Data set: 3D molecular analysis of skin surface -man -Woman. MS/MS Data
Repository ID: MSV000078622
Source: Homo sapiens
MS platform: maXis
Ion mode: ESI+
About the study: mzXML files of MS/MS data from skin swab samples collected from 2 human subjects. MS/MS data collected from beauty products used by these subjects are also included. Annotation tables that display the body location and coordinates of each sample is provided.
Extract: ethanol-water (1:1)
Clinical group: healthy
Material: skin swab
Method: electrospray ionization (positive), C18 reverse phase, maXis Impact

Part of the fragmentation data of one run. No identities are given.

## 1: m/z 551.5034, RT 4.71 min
(97.1040,361)  (133.1022,354)  (136.0826,312)  (294.9715,354)  (307.0580,291)  (313.1764,284)  (319.2236,319)  (334.9715,298)  (347.7730,368)  (351.2104,312)  (357.3304,375)  (365.2544,333)  (366.2705,340)  (373.0846,326)  (381.2397,333)  (422.1247,555)  (457.2768,340)  (462.2005,319)  (533.3065,479)  (549.2959,583)  (549.3751,999)  (549.4282,319)

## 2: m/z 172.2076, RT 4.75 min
(96.9393,641)  (116.0805,735)  (122.0886,660)  (128.1064,848)  (130.0052,679)  (131.0828,999)  (132.0026,264)  (142.0806,697)  (146.1174,811)  (151.0729,924)  (152.0062,924)  (153.9555,697)  (155.0240,302)  (168.1340,792)

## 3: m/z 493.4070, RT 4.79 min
(169.0905,863)  (171.1304,727)  (209.9442,681)  (225.0677,651)  (249.1063,636)  (275.1065,605)  (301.9959,711)  (307.1356,772)  (313.2019,727)  (314.9193,605)  (326.1556,893)  (354.1674,636)  (379.7028,999)  (407.0217,802)  (414.1748,696)  (414.2518,666)  (429.2656,605)  (449.2962,787)  (477.3158,651)  (483.2143,666)  (490.2914,636)  (491.3063,968)

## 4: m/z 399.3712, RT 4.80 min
(131.0012,389)  (142.9218,477)  (155.1086,433)  (167.1060,469)  (171.1018,513)  (183.1312,318)  (223.1373,274)  (227.1263,999)  (249.2288,513)  (264.0540,371)  (282.0948,345)  (333.1539,371)  (337.9911,345)  (338.3498,486)  (339.1409,530)  (341.3101,292)  (347.0804,318)  (359.1770,424)  (374.1896,300)  (381.2204,345)  (397.2492,362)  (397.2968,539)

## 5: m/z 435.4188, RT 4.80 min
(111.8473,500)  (134.9987,390)  (137.0946,436)  (225.0677,291)  (239.9736,345)  (260.2040,327)  (282.0580,327)  (322.0787,390)  (333.2120,363)  (352.1966,318)  (377.1633,363)  (377.1904,345)  (389.1877,454)  (397.2333,472)  (398.2691,354)  (399.2399,517)  (416.2631,309)  (417.2502,318)  (417.2868,327)  (433.1938,500)  (433.2639,999)  (433.2915,318)

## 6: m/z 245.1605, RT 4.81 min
(127.1109,622)  (135.0081,754)  (150.1308,999)  (156.0718,829)  (171.0264,773)  (205.1198,697)  (212.0834,717)  (216.1541,207)  (220.9077,867)  (226.2186,585)  (230.1322,660)  (243.0569,603)

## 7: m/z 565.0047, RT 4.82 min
(138.0680,226)  (143.1004,203)  (219.0981,212)  (237.0879,203)  (249.1567,216)  (278.0853,212)  (343.2653,203)  (372.1410,207)  (447.2643,203)  (461.7488,239)  (496.2892,216)  (505.3143,331)  (526.3211,230)  (527.3077,216)  (534.3544,203)  (542.3327,239)  (548.3738,203)  (553.8254,382)  (554.0924,299)  (561.8293,249)  (562.7353,276)  (563.3553,999)

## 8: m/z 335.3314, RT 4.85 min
(155.1039,586)  (162.0066,586)  (193.0785,689)  (197.0220,517)  (216.1044,241)  (217.1442,965)  (220.1012,672)  (221.0321,999)  (249.0061,672)  (254.8364,655)  (255.1033,947)  (279.1350,638)  (283.2091,568)  (288.1600,706)  (292.1802,895)  (293.0789,655)  (300.1904,465)  (307.7221,517)  (316.1534,500)  (317.1980,861)  (333.2014,895)

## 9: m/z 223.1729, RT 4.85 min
(93.0302,261)  (121.0272,377)  (122.0363,377)  (131.0013,384)  (134.1494,254)  (138.0236,400)  (140.0862,215)  (144.1569,261)  (149.0217,999)  (150.0247,284)  (155.9948,315)  (158.9664,384)  (159.0818,292)  (159.1170,238)  (160.9875,392)  (177.0536,976)  (178.0578,192)  (179.0584,207)  (197.2008,269)  (203.0532,507)  (210.0973,115)  (213.1135,177)

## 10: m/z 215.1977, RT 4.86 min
(89.9752,321)  (100.0760,342)  (100.9918,392)  (105.0542,999)  (106.0632,285)  (117.1231,285)  (120.0136,350)  (122.8775,342)  (151.0735,357)  (157.1053,321)  (161.9965,328)  (171.1073,335)  (182.1016,457)  (187.0407,350)  (191.1011,378)  (193.1118,271)  (195.0718,278)  (196.1711,314)  (196.9970,307)  (198.0038,300)  (202.1215,321)  (204.1209,350)

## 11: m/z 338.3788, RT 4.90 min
(107.0472,567)  (115.0607,522)  (121.0251,999)  (121.0667,492)  (123.0762,567)  (131.0015,895)  (142.8984,641)  (161.0963,671)  (168.0936,626)  (180.1067,820)  (210.1553,552)  (227.0849,850)  (236.1180,686)  (269.9367,909)  (295.1235,477)  (296.1312,596)  (309.1414,567)  (310.1569,775)  (314.2072,761)  (319.1827,596)  (329.1570,790)  (336.1762,731)

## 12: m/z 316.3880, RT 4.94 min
(107.0700,99)  (109.0620,104)  (110.0618,117)  (137.0927,77)  (143.1103,110)  (197.1884,232)  (201.1188,77)  (214.2135,106)  (225.1431,95)  (237.1866,131)  (241.0576,110)  (250.2471,81)  (251.2598,214)  (252.2609,97)  (262.2666,83)  (263.2407,72)  (274.2236,88)  (280.2610,999)  (281.2675,250)  (298.2723,135)  (299.2850,81)  (309.1487,92)

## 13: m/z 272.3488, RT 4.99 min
(117.0543,169)  (119.0673,133)  (129.0885,154)  (145.0976,215)  (169.0728,190)  (180.8445,236)  (181.0479,205)  (183.0320,292)  (204.0216,159)  (206.1617,200)  (211.1343,225)  (224.2290,410)  (236.2403,179)  (237.0852,246)  (238.1896,271)  (239.1580,174)  (247.1666,230)  (254.2463,999)  (254.7605,138)  (255.2467,164)  (255.2690,184)  (270.1656,184)

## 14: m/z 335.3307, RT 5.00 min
(109.0100,623)  (128.0417,552)  (151.0101,658)  (159.0746,400)  (193.1231,435)  (195.0998,623)  (201.0792,494)  (223.0845,552)  (226.1144,611)  (233.0095,623)  (252.0839,517)  (273.0089,541)  (276.1183,388)  (291.1884,447)  (291.7523,470)  (294.2320,458)  (317.0533,482)  (317.2943,564)  (321.3159,482)  (322.0618,411)  (333.1585,764)  (333.2001,999)

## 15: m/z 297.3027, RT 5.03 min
(151.1522,999)  (177.1337,500)  (177.1575,560)  (185.1383,605)  (210.9295,560)  (219.1346,636)  (221.1512,530)  (223.2037,560)  (231.0668,742)  (233.0706,545)  (237.1838,605)  (239.2323,560)  (263.1893,515)  (267.1035,394)  (271.0827,590)  (280.2647,727)

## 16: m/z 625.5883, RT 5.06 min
(133.0870,196)  (139.0803,136)  (151.1105,149)  (167.1045,133)  (171.1366,999)  (177.1124,215)  (251.1276,193)  (251.1528,218)  (261.1335,142)  (290.9543,136)  (300.9463,164)  (337.0857,139)  (353.1395,142)  (355.2592,149)  (366.1676,205)  (459.2903,149)  (496.1354,161)  (561.7083,164)  (609.3643,158)  (614.2174,142)  (622.2427,168)  (622.3817,142)

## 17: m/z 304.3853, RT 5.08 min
(120.0182,246)  (123.9433,233)  (125.1291,246)  (127.1113,253)  (149.1332,293)  (165.0683,280)  (213.0908,313)  (233.1130,306)  (240.2736,326)  (244.0981,246)  (244.1416,366)  (250.2612,326)  (251.2349,246)  (265.1200,333)  (268.2629,619)  (269.2378,260)  (269.2660,426)  (275.1439,346)  (278.8199,300)  (286.2715,999)  (287.2747,280)  (302.8760,293)

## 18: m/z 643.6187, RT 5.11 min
(133.0871,214)  (140.0374,535)  (141.0350,206)  (212.1652,194)  (213.0415,166)  (227.1271,174)  (249.1449,186)  (281.2175,178)  (283.1529,166)  (322.2033,999)  (323.2035,333)  (344.1812,309)  (355.1768,170)  (362.2017,178)  (367.1799,222)  (412.1539,222)  (445.2451,170)  (446.9936,182)  (486.3181,206)  (549.1913,238)  (567.2637,170)  (640.3267,182)

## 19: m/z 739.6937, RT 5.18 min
(151.0345,448)  (171.1411,550)  (178.8616,469)  (190.0792,489)  (242.0438,459)  (271.1541,479)  (292.3267,469)  (306.2057,999)  (307.0211,683)  (350.9361,500)  (381.2187,479)  (452.9192,469)  (479.3343,469)  (562.3065,469)  (595.3371,968)  (602.1735,459)  (638.3531,459)  (698.0067,662)  (735.4067,520)  (736.4171,662)  (737.3327,632)  (737.4037,774)

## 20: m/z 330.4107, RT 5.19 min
(111.1183,189)  (123.1180,132)  (136.0739,152)  (152.0068,129)  (179.1038,218)  (201.0563,155)  (245.1121,166)  (256.0132,160)  (257.0076,177)  (265.9300,146)  (266.0890,177)  (269.1697,223)  (270.1784,229)  (273.2223,137)  (276.2600,129)  (288.2750,140)  (292.8882,132)  (294.2009,132)  (294.2798,999)  (295.2755,266)  (303.1663,186)  (312.2897,172)

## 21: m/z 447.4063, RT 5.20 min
(171.1327,491)  (205.0601,265)  (246.0976,260)  (252.0298,276)  (318.2054,310)  (347.2181,344)  (353.8384,260)  (371.1592,265)  (372.6635,282)  (374.2133,322)  (399.1518,294)  (415.7401,299)  (428.8458,327)  (429.2415,294)  (437.2607,327)  (444.2373,322)  (444.3880,265)  (444.7866,299)  (445.2031,282)  (445.2455,999)  (445.2800,643)  (447.4063,305)

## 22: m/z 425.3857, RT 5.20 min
(111.1204,338)  (123.0408,361)  (128.1181,399)  (153.0907,330)  (168.1037,415)  (171.1381,999)  (207.0568,323)  (241.1622,323)  (251.0924,453)  (309.0536,384)  (327.1307,315)  (369.2096,392)  (370.0980,338)  (380.1843,415)  (387.2083,423)  (397.0555,315)  (415.2493,423)  (417.7143,353)  (422.2491,376)  (423.2269,753)  (423.2765,753)  (423.7716,407)

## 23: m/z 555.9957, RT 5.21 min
(123.0739,824)  (167.0681,859)  (215.1432,771)  (221.1387,999)  (227.1206,876)  (233.1216,789)  (247.2070,754)  (267.1580,754)  (275.1598,736)  (298.0635,982)  (298.7992,789)  (399.1956,789)  (445.2609,736)  (458.1046,876)  (473.4575,771)  (490.9312,824)  (499.3131,999)  (539.3806,806)  (540.3654,718)  (544.8245,841)  (552.9645,824)  (554.3351,947)

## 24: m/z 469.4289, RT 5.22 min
(171.1379,999)  (172.1370,514)  (176.0543,405)  (218.0366,514)  (220.1160,425)  (223.1377,573)  (240.2823,435)  (254.1382,425)  (258.2118,465)  (269.2144,534)  (283.1289,435)  (321.2477,475)  (329.1314,435)  (359.2078,425)  (360.0606,475)  (377.1408,494)  (407.2432,435)  (415.2899,485)  (449.2861,761)  (466.7992,425)  (467.2565,939)  (467.7465,583)

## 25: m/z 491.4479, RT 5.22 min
(112.0601,768)  (162.0345,608)  (184.0644,681)  (195.0551,666)  (239.1609,782)  (258.1158,623)  (309.1866,695)  (337.1947,623)  (354.2279,695)  (356.2232,637)  (360.2306,739)  (379.1220,681)  (379.2343,753)  (384.7454,840)  (399.1877,637)  (453.2749,623)  (457.1852,768)  (477.3061,637)  (480.7904,666)  (488.3247,594)  (489.2724,999)  (489.7750,797)

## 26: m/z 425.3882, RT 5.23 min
(115.9310,288)  (149.0527,192)  (171.0526,305)  (181.1228,271)  (211.1313,254)  (227.1296,265)  (249.0816,226)  (255.1257,215)  (337.2276,203)  (341.2004,260)  (362.1745,198)  (365.1306,237)  (378.2778,243)  (391.2324,220)  (394.6800,344)  (401.1143,220)  (406.1917,209)  (409.3018,209)  (414.7224,198)  (423.1894,435)  (423.2262,999)  (423.7248,378)

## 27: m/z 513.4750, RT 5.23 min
(76.9000,657)  (149.1402,613)  (155.0965,756)  (171.1385,713)  (177.1094,642)  (199.0019,613)  (223.1258,771)  (241.1530,613)  (266.9662,642)  (272.0625,999)  (305.2175,642)  (309.1621,771)  (327.1848,671)  (349.2085,671)  (366.1161,685)  (380.1262,671)  (397.2221,742)  (502.2924,685)  (502.7563,628)  (511.2904,984)  (511.3371,828)  (511.3731,642)

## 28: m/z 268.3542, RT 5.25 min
(141.0916,488)  (154.9951,616)  (197.1900,511)  (198.0796,743)  (207.2175,616)  (221.1982,523)  (225.1460,395)  (234.2505,442)  (235.0644,325)  (238.2547,430)  (238.8904,116)  (240.0144,500)  (249.1510,349)  (250.2453,999)  (251.1590,511)  (251.1969,732)  (252.1186,151)

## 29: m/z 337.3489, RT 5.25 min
(78.0966,465)  (98.9743,698)  (145.0258,520)  (146.0148,424)  (163.1055,602)  (213.0994,164)  (277.1343,616)  (281.1305,438)  (288.7926,342)  (295.0860,301)  (297.1783,862)  (303.0975,411)  (304.1273,493)  (306.1573,670)  (319.1899,452)  (335.1665,370)  (335.2224,999)

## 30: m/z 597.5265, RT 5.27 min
(191.0488,453)  (199.1702,577)  (211.0878,359)  (217.1354,343)  (227.1175,320)  (265.0674,375)  (285.1716,367)  (299.1466,343)  (369.0842,336)  (377.2256,375)  (437.2227,367)  (463.2083,336)  (470.7465,343)  (483.2936,328)  (509.7272,398)  (565.3065,398)  (568.3386,500)  (579.1728,351)  (583.3130,484)  (594.3331,351)  (595.3436,999)  (595.4241,375)

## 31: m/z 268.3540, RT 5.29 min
(111.0763,639)  (129.0567,660)  (135.0081,959)  (140.0485,639)  (150.0893,879)  (165.1292,959)  (189.0434,600)  (195.0855,979)  (199.0690,839)  (205.1398,939)  (209.1580,700)  (230.0719,520)  (230.2168,939)  (241.1435,300)  (250.2416,900)  (252.0170,999)  (261.2485,819)

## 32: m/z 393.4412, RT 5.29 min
(126.0497,539)  (147.1130,505)  (149.0210,586)  (149.1352,539)  (163.1584,654)  (211.2062,631)  (235.1279,482)  (237.1093,516)  (241.0662,643)  (251.1616,494)  (273.0971,505)  (298.1492,609)  (331.1776,563)  (335.3064,505)  (349.6582,482)  (357.2038,482)  (365.7084,804)  (377.2602,539)  (382.9789,516)  (384.1480,528)  (391.2032,999)  (391.2405,551)

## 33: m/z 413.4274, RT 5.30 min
(108.0272,628)  (123.0782,516)  (147.0768,677)  (149.0842,564)  (205.0828,564)  (207.1311,999)  (247.9395,677)  (255.1255,790)  (259.0788,596)  (267.1764,532)  (277.2066,580)  (322.9187,580)  (323.2228,483)  (325.1647,580)  (369.0534,983)  (371.2126,532)  (393.3050,532)  (394.2448,612)  (395.2728,548)  (411.2050,709)  (411.2780,935)  (411.3440,774)

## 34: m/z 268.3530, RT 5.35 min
(77.0117,999)  (98.9742,849)  (104.8983,816)  (125.0264,716)  (126.0967,733)  (149.1304,766)  (169.0596,716)  (178.0534,250)  (183.1745,832)  (187.0706,716)  (213.8579,266)  (214.0762,899)  (226.1111,966)  (229.2216,716)  (231.1599,133)  (232.9727,599)  (236.0933,633)

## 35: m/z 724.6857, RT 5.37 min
(156.1094,107)  (165.0937,124)  (199.1683,164)  (201.1751,105)  (227.1419,93)  (261.1365,103)  (319.2965,99)  (434.9379,93)  (437.1916,999)  (438.1953,363)  (439.1995,113)  (548.2213,93)  (553.7236,103)  (555.2512,93)  (682.4386,101)  (688.3990,93)  (689.9083,115)  (708.4451,113)  (711.9876,115)  (721.4334,130)  (722.3669,115)  (723.1550,101)

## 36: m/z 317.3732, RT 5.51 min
(95.0892,328)  (149.0282,306)  (192.1035,201)  (209.0830,283)  (215.2392,350)  (217.1410,253)  (243.1499,418)  (253.1712,246)  (253.2598,268)  (257.2721,291)  (261.1068,209)  (272.1506,328)  (275.0835,395)  (277.0507,179)  (280.7995,246)  (281.2473,999)  (286.9989,298)  (298.2830,350)  (299.2530,566)  (300.2066,194)  (315.1490,224)  (315.2231,827)

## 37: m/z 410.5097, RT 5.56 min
(131.0194,890)  (161.0504,799)  (162.9728,872)  (214.1371,999)  (288.8222,781)  (293.2080,763)  (322.1752,926)  (334.1789,817)  (339.1628,654)  (353.0224,763)  (356.0348,672)  (359.3090,617)  (366.1954,690)  (369.1869,781)  (373.2404,745)  (375.6731,708)  (376.3252,708)  (379.0981,835)  (381.1815,999)  (387.2038,890)  (394.2011,726)  (408.2269,890)

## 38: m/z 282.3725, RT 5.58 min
(76.0819,573)  (101.0615,540)  (107.0819,639)  (109.0990,786)  (111.1286,671)  (134.1261,393)  (165.0957,851)  (175.0257,589)  (219.1718,835)  (221.2240,639)  (223.1134,999)  (225.0436,671)  (235.1642,655)  (239.0741,491)  (243.1155,819)  (252.7848,327)  (264.2641,459)  (269.9129,180)

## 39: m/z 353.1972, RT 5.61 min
(146.1129,362)  (191.1007,195)  (197.0524,333)  (206.1211,239)  (291.1941,232)  (294.2787,311)  (295.0029,203)  (295.1943,275)  (319.1959,210)  (319.2492,72)  (335.2527,282)  (351.1216,232)  (351.2188,999)  (353.1942,333)

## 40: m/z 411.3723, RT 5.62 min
(112.0788,817)  (119.0843,690)  (125.0952,854)  (165.0855,672)  (171.1407,745)  (196.9128,763)  (199.1671,763)  (211.0961,708)  (258.1856,708)  (292.1389,927)  (296.2244,745)  (319.1426,999)  (336.1460,817)  (338.3277,799)  (350.3316,745)  (357.6699,836)  (373.7046,927)  (374.1702,836)  (376.2632,745)  (405.4853,654)  (406.7686,708)  (409.2028,817)

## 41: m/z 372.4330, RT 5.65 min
(105.0347,356)  (105.0816,155)  (111.0762,190)  (149.0632,190)  (163.1404,198)  (174.0950,178)  (187.7785,178)  (201.8806,170)  (255.2291,999)  (256.2324,178)  (269.2758,159)  (270.2694,170)  (293.2078,159)  (294.2412,178)  (297.2046,174)  (311.1269,244)  (313.2898,205)  (318.8688,163)  (348.2675,163)  (353.1904,170)  (353.2263,163)  (370.2772,221)

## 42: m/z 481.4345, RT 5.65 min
(113.0542,382)  (119.0960,434)  (165.0906,391)  (189.0896,417)  (209.1461,426)  (275.1922,478)  (302.1479,434)  (311.1344,521)  (314.2168,417)  (319.1319,599)  (327.1804,434)  (338.2754,999)  (338.3019,417)  (339.2777,443)  (341.1996,417)  (465.2783,469)  (467.4011,478)  (471.2816,495)  (478.9287,391)  (479.2802,400)  (479.2877,513)  (479.8123,434)

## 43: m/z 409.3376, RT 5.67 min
(109.0988,714)  (141.1263,909)  (173.0722,606)  (204.1399,589)  (209.1170,731)  (219.0918,874)  (249.1402,464)  (293.2141,660)  (301.1346,517)  (311.1162,660)  (347.2537,571)  (363.1696,660)  (366.1449,500)  (367.1737,624)  (371.1960,731)  (371.7368,999)  (373.2000,731)  (389.1984,606)  (392.1522,696)  (407.1732,606)  (407.2048,624)  (407.2263,714)

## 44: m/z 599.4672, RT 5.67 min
(142.9405,636)  (213.1127,863)  (220.1062,802)  (221.1348,727)  (259.0843,651)  (263.2391,636)  (319.1384,696)  (328.8087,621)  (333.1675,742)  (337.2720,833)  (354.2639,621)  (365.1974,636)  (382.1797,712)  (397.2085,681)  (415.2354,651)  (443.3087,636)  (459.7184,651)  (542.2799,621)  (581.3209,666)  (582.7679,727)  (596.2891,636)  (597.3292,999)

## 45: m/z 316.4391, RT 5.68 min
(95.1064,466)  (105.0304,591)  (125.0993,670)  (134.0129,329)  (149.0557,999)  (165.0570,511)  (191.0013,318)  (206.0807,500)  (214.9847,352)  (219.2067,397)  (224.0681,432)  (225.1059,511)  (250.1526,579)  (259.0811,602)  (279.2242,307)  (292.1825,556)  (297.2109,375)  (297.2487,784)  (297.9833,591)  (304.8617,386)  (309.6613,432)  (314.3503,193)

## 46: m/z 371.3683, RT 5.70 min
(98.1028,599)  (121.8909,937)  (127.1084,676)  (133.0657,722)  (171.0963,676)  (189.1114,614)  (191.9763,523)  (193.9500,722)  (199.1725,753)  (201.8579,661)  (227.2009,584)  (255.2362,553)  (265.2580,691)  (266.7249,737)  (268.2350,568)  (268.2708,999)  (291.1803,707)  (313.2300,691)  (329.1737,630)  (329.1990,783)  (368.1777,645)  (369.2587,645)

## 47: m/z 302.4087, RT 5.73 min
(95.0853,366)  (97.1003,425)  (105.0734,283)  (122.0822,400)  (123.1133,300)  (207.0363,325)  (208.1602,266)  (229.0344,466)  (236.0928,408)  (241.2235,391)  (249.1721,450)  (250.1751,325)  (254.2803,333)  (254.3184,316)  (255.2554,366)  (262.1430,400)  (266.2917,375)  (282.2779,316)  (284.2942,999)  (285.2987,283)  (287.1740,266)  (300.2346,408)

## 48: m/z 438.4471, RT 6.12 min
(101.0394,482)  (140.9680,540)  (153.0532,528)  (202.9079,436)  (241.1474,402)  (243.1710,586)  (249.1843,414)  (262.1459,574)  (266.2781,999)  (267.1798,528)  (279.2138,689)  (284.2949,551)  (330.0549,482)  (331.3794,517)  (351.1472,494)  (367.1512,402)  (370.2383,414)  (372.1706,655)  (377.2437,402)  (385.1460,425)  (426.7740,425)  (435.2512,448)

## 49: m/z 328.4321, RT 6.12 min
(105.0733,52)  (106.0854,73)  (109.1196,55)  (189.8508,54)  (214.1075,106)  (225.2194,43)  (235.1150,44)  (242.0490,45)  (249.2534,43)  (261.9558,50)  (266.1790,44)  (281.3026,45)  (282.1443,82)  (286.2806,103)  (290.1318,49)  (292.3187,48)  (304.0875,82)  (309.2904,45)  (310.3088,999)  (311.3110,89)  (311.9383,52)  (313.1942,43)

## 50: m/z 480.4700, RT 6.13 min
(123.0778,477)  (134.9661,511)  (150.9972,556)  (170.1137,454)  (247.1060,443)  (273.1653,602)  (284.2942,477)  (293.1052,431)  (294.2271,488)  (311.1936,454)  (339.2928,999)  (340.2908,488)  (347.1908,488)  (367.1541,466)  (373.1310,511)  (396.1623,454)  (419.2912,511)  (441.1998,466)  (447.2705,545)  (462.2976,704)  (465.2089,670)  (466.2353,500)

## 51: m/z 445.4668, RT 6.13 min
(118.0873,849)  (169.1160,697)  (257.1470,697)  (281.1524,773)  (283.1378,961)  (287.1870,660)  (291.1937,697)  (308.0143,622)  (312.2300,622)  (319.2380,565)  (327.1475,999)  (333.1677,999)  (365.1481,773)  (371.8405,565)  (388.1040,678)  (400.1847,999)  (400.3360,622)  (402.2135,886)  (442.2830,660)  (443.2417,849)  (443.2828,678)  (443.3843,678)

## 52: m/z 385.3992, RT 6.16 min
(123.1153,716)  (129.0698,949)  (138.0886,716)  (157.0798,732)  (196.0923,616)  (265.1086,583)  (288.1793,999)  (295.2177,682)  (305.1711,649)  (313.2153,832)  (325.1996,915)  (339.1767,599)  (345.1951,516)  (350.3459,632)  (351.2366,599)  (364.1867,749)  (367.2348,666)  (374.7009,765)  (375.6760,882)  (376.6911,699)  (383.1960,699)  (383.3789,699)

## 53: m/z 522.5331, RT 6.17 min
(104.1059,765)  (105.1080,382)  (124.9973,375)  (184.0736,999)  (270.9499,414)  (271.1105,429)  (291.7237,367)  (313.1661,375)  (320.2451,398)  (324.2603,382)  (339.1989,382)  (339.2832,609)  (340.2956,382)  (411.2714,414)  (455.2709,406)  (495.1005,382)  (503.3124,781)  (504.3443,515)  (505.3433,554)  (519.2921,406)  (519.3320,531)  (520.3267,874)

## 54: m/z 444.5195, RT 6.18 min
(147.0426,639)  (149.0085,802)  (155.1059,589)  (187.1489,835)  (215.9897,835)  (222.1452,868)  (247.1030,999)  (251.8647,540)  (279.9626,737)  (290.1692,704)  (302.2029,606)  (319.3128,589)  (324.1349,672)  (329.2060,622)  (354.6800,672)  (357.1351,802)  (401.2444,622)  (419.0684,753)  (424.3070,589)  (425.2831,557)  (437.2089,737)  (442.3124,573)

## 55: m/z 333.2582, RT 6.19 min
(103.0555,588)  (106.9458,506)  (119.0827,506)  (125.1105,999)  (132.9944,260)  (137.1152,616)  (168.9219,438)  (174.7912,807)  (219.8642,684)  (221.1200,711)  (241.7364,205)  (243.1058,520)  (267.1570,657)  (271.1299,698)  (313.1835,465)  (314.2021,274)  (330.7602,192)  (331.0498,150)  (331.1860,643)

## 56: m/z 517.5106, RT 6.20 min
(99.0847,872)  (142.0877,650)  (142.8572,840)  (144.0919,713)  (227.2001,650)  (228.1976,698)  (241.1365,698)  (245.2327,698)  (263.2378,650)  (284.2707,650)  (288.1286,713)  (371.2229,777)  (403.2077,729)  (456.6856,919)  (457.2599,777)  (463.2794,903)  (499.3098,919)  (506.5539,698)  (509.3121,999)  (514.7966,745)  (515.3015,698)  (515.3691,729)

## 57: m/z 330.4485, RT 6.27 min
(104.0620,139)  (119.0885,171)  (120.0895,178)  (151.1464,78)  (224.1666,164)  (243.3077,21)  (247.2376,128)  (254.9851,100)  (282.3215,156)  (283.1581,160)  (289.1532,121)  (289.9998,146)  (294.3126,103)  (295.1983,71)  (297.1941,139)  (311.3132,103)  (312.3215,999)  (312.3614,210)  (312.7719,32)  (313.3297,146)  (314.0120,75)  (315.0177,60)

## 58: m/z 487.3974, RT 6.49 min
(122.0731,336)  (131.0827,362)  (133.0884,370)  (183.1790,405)  (207.1188,370)  (211.2082,327)  (217.1135,353)  (229.1422,396)  (285.2274,439)  (293.2138,327)  (342.1734,345)  (382.1871,388)  (382.6891,482)  (410.3430,362)  (442.2196,569)  (442.2489,370)  (454.3723,379)  (469.5706,448)  (472.4944,379)  (485.2844,999)  (485.7749,457)  (485.8143,439)

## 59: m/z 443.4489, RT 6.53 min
(102.0942,280)  (133.0840,374)  (143.0096,288)  (209.1919,280)  (257.2332,324)  (269.1481,367)  (287.1163,302)  (307.1698,417)  (319.1812,316)  (339.2245,280)  (341.1624,295)  (341.2469,273)  (349.9811,316)  (351.1584,331)  (363.3017,395)  (364.3095,295)  (380.9943,352)  (392.2234,410)  (415.9740,352)  (441.2667,934)  (441.3294,367)  (441.7675,999)

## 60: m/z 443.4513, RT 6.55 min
(146.0501,394)  (214.1628,365)  (224.0712,490)  (283.2670,586)  (287.1534,403)  (295.1939,384)  (299.2007,374)  (299.2523,471)  (323.2147,365)  (353.1899,394)  (387.2265,384)  (405.2082,384)  (425.3200,423)  (440.2641,547)  (440.4138,903)  (441.2207,500)  (441.2617,903)  (441.3061,384)  (441.3461,413)  (441.4155,451)  (441.5050,451)  (441.7649,999)
